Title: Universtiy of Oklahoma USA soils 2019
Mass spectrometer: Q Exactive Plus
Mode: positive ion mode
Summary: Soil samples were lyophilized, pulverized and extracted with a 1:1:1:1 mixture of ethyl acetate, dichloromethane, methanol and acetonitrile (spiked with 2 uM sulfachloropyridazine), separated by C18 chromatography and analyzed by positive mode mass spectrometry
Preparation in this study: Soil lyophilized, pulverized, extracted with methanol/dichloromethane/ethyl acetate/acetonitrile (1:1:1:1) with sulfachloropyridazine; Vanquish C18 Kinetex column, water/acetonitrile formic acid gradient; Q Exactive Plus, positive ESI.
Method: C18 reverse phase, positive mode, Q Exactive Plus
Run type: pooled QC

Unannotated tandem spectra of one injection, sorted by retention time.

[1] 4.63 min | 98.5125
56.9655  100
71.0209  1

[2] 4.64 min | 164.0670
100.0247  100
141.0247  26
118.0350  20
82.0142  14
123.0402  12
140.0294  6
140.9823  6
141.0505  4
129.0620  3
56.9655  3
120.1019  2
105.0338  2
117.9660  2
58.0656  2
57.0704  2
56.9262  2

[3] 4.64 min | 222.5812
176.9805  100
199.9965  80
56.9655  27
202.0387  17
188.0230  17
103.0069  13
194.9914  13
54.0346  9
184.0280  9
181.9860  8
158.9697  6
121.0174  6
163.0177  5
170.0124  5
84.9965  4
125.9863  4
171.9914  4
174.9850  4
182.0118  4
97.9916  3
200.0224  3
140.0018  3

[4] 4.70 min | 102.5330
56.9655  100
79.0184  37
88.0235  20
70.0131  10

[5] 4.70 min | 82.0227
56.9655  100
71.0506  5
79.0185  4

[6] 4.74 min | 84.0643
56.0502  100

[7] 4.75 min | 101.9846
56.9655  100
79.0184  45
88.0236  25
70.0132  13

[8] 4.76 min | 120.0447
102.0917  100
120.0440  9
103.0544  8
111.8465  5
109.9177  5

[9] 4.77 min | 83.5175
56.0501  100
71.8358  43

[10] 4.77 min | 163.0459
140.0297  100
163.0456  53
139.9821  22
116.9662  10
80.9456  8
105.0337  7
122.0191  7
138.0342  7
56.9654  4
84.9602  3
70.9389  2
107.0856  1
76.9285  1

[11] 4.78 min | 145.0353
122.0193  100
145.0351  14
97.0079  10
78.9975  8
121.9663  5
60.9871  4
104.0086  4
140.0296  2
99.0034  2
84.9601  2
120.0238  2
62.9297  2
80.9934  1

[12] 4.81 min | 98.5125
56.9655  100

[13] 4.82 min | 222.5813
176.9804  100
199.9964  76
194.9910  13
181.9857  9
56.9655  8
202.0386  6
158.9697  5
103.0070  5
174.9847  5
188.0229  4
54.0346  3
184.0280  2
170.0126  2
121.0172  2
163.0172  2
140.9594  1
84.9967  1
171.9915  1
182.0124  1
125.9861  1

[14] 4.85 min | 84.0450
84.0448  100
56.0502  22
67.0551  1

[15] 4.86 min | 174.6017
84.9601  100
92.9499  49
122.0194  24
113.9637  23
58.9610  23
148.0881  22
56.9655  19
99.9873  18
151.0180  15
102.9704  14
159.9688  14
141.9582  14
99.0036  13
163.0932  12
150.0140  11
110.9603  10
123.0228  9
125.9863  9
143.9964  8
55.0549  8
131.9746  4
117.9975  4

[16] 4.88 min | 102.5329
56.9655  100
79.0184  41
88.0235  19
70.0132  15

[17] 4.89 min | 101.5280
56.9655  100
79.0183  48
88.0235  17
70.0131  16
59.0610  2
61.0078  1
97.9916  1

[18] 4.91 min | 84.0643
56.0502  100
67.0547  5
67.9285  4

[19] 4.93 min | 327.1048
262.9284  100
327.1045  76
280.9381  40
283.1140  38
234.9330  26
252.9437  25
285.9442  25
84.9602  11
298.9224  9
58.9612  6
157.8436  6
56.9655  6
189.2345  6
280.9117  6

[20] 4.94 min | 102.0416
56.9655  100
79.0183  52
88.0235  21
70.0131  13

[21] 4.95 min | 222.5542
176.9805  100
199.9965  72
56.9655  15
194.9911  15
181.9855  7
158.9696  6
174.9847  5
97.9916  5
82.9955  3
122.0093  3
171.9915  2
85.0111  2
114.0119  2
202.0389  2
116.0020  2
103.0069  2
123.0173  2
110.0061  2
212.0733  1
113.0042  1
188.0230  1
58.0658  1

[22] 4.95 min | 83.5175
56.0502  100
70.0023  44
53.0375  41

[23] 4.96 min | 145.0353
122.0193  100
145.0351  14
97.0079  11
78.9975  7
121.9662  5
60.9871  4
104.0086  3
140.0298  2
84.9601  2
99.0034  2
62.9297  2
120.0237  1

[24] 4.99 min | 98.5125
56.9655  100
57.0454  2
70.0658  1

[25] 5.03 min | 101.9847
56.9655  100
79.0184  49
88.0235  25
70.0132  14

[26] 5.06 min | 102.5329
56.9655  100
79.0184  44
88.0235  19
70.0131  9

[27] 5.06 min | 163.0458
140.0297  100
163.0457  57
139.9821  22
116.9663  10
138.0342  8
80.9454  7
105.0338  6
122.0192  6
84.9602  4
56.9654  2
98.9562  1

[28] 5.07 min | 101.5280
56.9655  100
79.0183  49
88.0235  17
70.0131  16
59.0610  2
61.0078  1
97.9916  1

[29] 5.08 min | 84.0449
84.0448  100
56.0502  20

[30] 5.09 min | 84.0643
56.0502  100

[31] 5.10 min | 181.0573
56.9655  100
98.9757  76
116.9861  64
134.9965  39
111.9684  37
84.9600  24
158.0124  18
97.9917  14
139.9631  12
140.0021  12
181.0556  11
121.1013  6
116.0020  6
129.9795  5
54.9476  5
70.9425  4
107.0857  4
157.9734  4
139.0386  4
163.1112  4
175.9854  4
121.0649  4

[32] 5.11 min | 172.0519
148.9769  100
130.9664  80
107.9506  41
89.9402  36
88.9529  32
130.0098  32
125.9611  28
121.0046  26
56.9655  21
71.9300  18
72.9375  11
84.9601  11
89.9560  5
149.0231  5
72.0449  5
144.0208  5
68.9527  4
97.0079  4
111.9994  4
139.0158  4
153.0255  3
142.1103  3

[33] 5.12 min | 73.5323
56.0502  100
57.0342  42
55.0055  9

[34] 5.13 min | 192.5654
130.0099  100
121.0047  53
56.9655  29
153.0258  29
144.0195  23
139.0153  17
128.0195  13
133.0644  12
149.0234  10
111.9995  10
105.0702  8
167.0414  8
116.0127  6
133.0143  3
84.9602  3
100.0245  3
93.9891  3
107.0073  3
142.0194  2
135.0148  2
181.0573  2
102.9950  2

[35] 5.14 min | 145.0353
122.0193  100
145.0351  14
97.0079  11
78.9975  6
121.9662  5
60.9872  5
104.0088  3
62.9297  2
140.0293  2
84.9601  2
120.0238  2
99.0036  1

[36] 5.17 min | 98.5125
56.9655  100
70.0657  2
70.9461  1

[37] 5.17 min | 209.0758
84.9601  100
56.9655  17
143.9967  16
85.9635  15
125.9863  14
102.9703  14
188.0228  13
103.0070  12
202.0389  11
145.0003  10
59.0499  8
185.9682  7
126.9896  6
121.0176  6
167.0131  6
120.9809  5
69.0705  3
57.0706  3
170.0120  2
107.0856  2
206.0341  2
84.9965  2

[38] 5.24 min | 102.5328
56.9655  100
79.0184  50
88.0236  21
70.0131  10

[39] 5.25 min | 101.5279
56.9655  100
79.0183  49
88.0235  17
70.0131  15
59.0610  2
61.0077  1
97.9916  1

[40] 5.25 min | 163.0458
140.0297  100
163.0456  54
139.9820  17
116.9661  9
80.9454  7
105.0339  7
122.0193  7
138.0338  6
84.9601  4
56.9654  2
76.9282  2
107.0858  1
122.0713  1
120.0237  1
121.9571  1

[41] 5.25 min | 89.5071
72.0814  100
61.0291  34
72.0450  10
84.9998  4

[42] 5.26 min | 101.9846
56.9655  100
79.0184  48
88.0236  21
70.0131  14

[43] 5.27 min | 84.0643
56.0502  100
57.0705  4

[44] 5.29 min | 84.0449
84.0449  100
56.0502  23

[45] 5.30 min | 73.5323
56.0504  100
70.4153  57
57.0341  40
56.9685  14
50.0160  14
66.1067  13
56.8368  13
56.9068  11

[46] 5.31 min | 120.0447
102.0917  100
120.0448  14
92.0499  10
56.0502  7
51.0384  5

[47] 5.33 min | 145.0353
122.0193  100
145.0351  14
97.0079  11
78.9976  6
121.9661  5
60.9871  5
104.0086  3
62.9297  2
120.0241  2
84.9602  2
140.0296  1
99.0035  1

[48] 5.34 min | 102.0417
56.9655  100
79.0184  45
88.0236  18
70.0131  13

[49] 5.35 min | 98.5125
56.9655  100
70.0656  1

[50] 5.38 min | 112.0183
77.0134  100
89.0023  84
56.9655  41
68.0081  34
98.0075  31
61.0404  14
86.0187  12
68.0280  5
76.0507  5
50.0478  5

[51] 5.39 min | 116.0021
70.0657  100
56.9654  32
88.0762  4
60.0452  4
74.0241  4
74.0607  3

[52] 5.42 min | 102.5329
56.9655  100
79.0184  32
88.0235  18
70.0131  16

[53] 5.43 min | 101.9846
56.9655  100
79.0184  46
88.0235  25
70.0131  12
97.0288  1

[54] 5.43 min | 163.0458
140.0297  100
163.0457  63
139.9819  17
116.9663  10
105.0338  8
80.9455  7
122.0194  6
138.0341  5
84.9600  5
98.9558  1
107.0853  1
122.0708  1

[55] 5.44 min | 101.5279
56.9655  100
79.0184  48
88.0235  16
70.0131  15
59.0610  3
97.9916  1
61.0079  1

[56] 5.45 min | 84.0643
56.0502  100
82.0655  4

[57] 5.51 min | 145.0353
122.0193  100
145.0351  18
97.0079  12
121.9663  7
78.9976  6
60.9872  4
104.0088  4
62.9297  2
120.0235  2
84.9601  2
140.0296  2
99.0036  1

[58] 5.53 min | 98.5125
56.9655  100

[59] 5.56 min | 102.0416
56.9655  100
79.0184  47
88.0235  22
70.0131  12

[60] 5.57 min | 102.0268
56.9655  100
79.0184  49
88.0235  23
70.0130  14
71.0426  3

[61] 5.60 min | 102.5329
56.9655  100
79.0184  37
88.0236  19
70.0131  10
91.0276  1

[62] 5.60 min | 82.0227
56.9655  100
67.5106  19
71.3222  14
52.8550  5
52.2114  5
60.7290  4
50.7258  4
50.5877  4
61.5634  4

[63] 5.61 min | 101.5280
56.9655  100
79.0183  51
88.0235  20
70.0131  15
59.0610  3
97.9916  1
61.0077  1
